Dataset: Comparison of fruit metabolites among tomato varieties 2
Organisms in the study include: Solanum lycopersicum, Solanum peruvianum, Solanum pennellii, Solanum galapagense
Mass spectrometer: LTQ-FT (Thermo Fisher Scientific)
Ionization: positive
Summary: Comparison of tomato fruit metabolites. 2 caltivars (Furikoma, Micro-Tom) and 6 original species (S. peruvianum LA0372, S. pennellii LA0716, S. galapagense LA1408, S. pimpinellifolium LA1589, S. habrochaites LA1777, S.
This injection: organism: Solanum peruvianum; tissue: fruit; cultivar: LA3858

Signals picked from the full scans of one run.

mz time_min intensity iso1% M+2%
745.559 42.21 1.4e4 - -
339.345 42.21 7.9e3 - -
609.310 42.21 5.2e3 - -
311.222 42.24 2.5e4 - -
541.282 42.27 4.1e4 - -
919.498 42.27 1.8e4 - -
759.605 42.27 8.0e3 - -
876.608 42.33 6.7e4 - -
758.587 42.33 2.5e4 46 -
327.272 42.33 1.2e4 - -
760.561 42.33 8.8e3 - -
1124.645 42.33 8.7e3 - -
609.291 42.36 3.0e4 - -
878.613 42.36 1.2e4 - -
876.585 42.36 9.9e3 - -
540.596 42.36 8.4e3 - -
710.487 42.39 1.0e4 - -
469.348 42.39 8.9e3 - -
378.020 42.39 6.1e3 - -
224.186 42.45 6.5e3 - -
379.030 42.45 4.7e3 - -
309.998 42.48 1.9e4 - -
541.274 42.48 8.1e3 - -
610.297 42.52 6.4e3 - -
540.604 42.58 1.6e4 - -
784.560 42.58 1.0e4 - -
311.995 42.58 6.6e3 - -
308.001 42.61 2.2e4 - -
811.402 42.64 1.2e4 - -
142.097 42.64 1.1e4 - -
1101.662 42.64 8.8e3 - -
266.233 42.70 2.5e4 - -
309.998 42.70 2.1e4 - -
783.543 42.70 1.4e4 - -
808.589 42.70 1.2e4 - -
541.616 42.70 1.1e4 - -
469.348 42.70 8.0e3 - -
1139.615 42.72 6.3e3 - -
540.621 42.81 9.1e3 - -
810.937 42.84 6.5e3 - -
758.508 42.84 5.1e3 - -
266.233 42.86 2.8e4 - -
1495.813 42.86 1.3e4 - -
610.261 42.86 1.1e4 - -
761.581 42.86 1.0e4 - -
380.042 42.86 7.9e3 - -
609.292 42.89 3.3e4 - -
381.036 42.89 2.8e4 - -
540.939 42.89 1.4e4 - -
545.945 42.89 1.3e4 - -
496.349 42.89 1.1e4 - -
142.097 42.89 1.0e4 - -
309.998 42.92 1.6e4 - -
496.333 42.94 3.2e4 35 -
308.001 42.94 2.0e4 - -
468.310 42.94 1.5e4 - -
381.037 43.02 2.2e4 - -
345.282 43.02 8.5e3 - -
609.241 43.02 7.7e3 - -
468.421 43.05 9.8e3 - -
609.294 43.13 2.6e4 - -
745.561 43.13 9.0e3 - -
376.022 43.16 4.7e3 - -
295.227 43.19 4.0e4 - -
309.999 43.24 2.1e4 - -
316.285 43.24 1.8e4 - -
1103.708 43.24 1.1e4 - -
761.584 43.24 1.0e4 - -
235.175 43.24 7.4e3 - -
376.043 43.27 3.8e4 - -
380.029 43.27 2.5e4 - -
522.357 43.27 2.2e4 - -
609.312 43.27 6.9e3 - -
198.186 43.30 7.9e3 - -
143.118 43.30 6.0e3 - -
235.129 43.33 7.3e3 - -
1141.665 43.38 1.2e4 - -
615.492 43.38 1.1e4 - -
469.347 43.38 7.1e3 - -
1079.629 43.41 9.5e3 - -
610.303 43.41 6.5e3 - -
954.622 43.47 6.6e4 - -
782.588 43.47 6.5e4 - -
381.036 43.47 2.1e4 - -
308.001 43.47 2.1e4 - -
783.506 43.47 8.2e3 - -
609.310 43.47 6.4e3 - -
1103.710 43.50 1.3e4 - -
818.416 43.50 9.2e3 80 -
776.523 43.50 6.8e3 - -
613.473 43.53 2.3e4 - -
488.273 43.53 1.7e4 - -
295.226 43.53 1.7e4 - -
378.046 43.53 7.6e3 - -
380.043 43.53 7.6e3 - -
1120.741 43.55 1.1e4 - -
776.544 43.58 5.8e4 - -
955.625 43.58 3.6e4 39 -
309.998 43.58 2.2e4 - -
609.239 43.58 7.2e3 - -
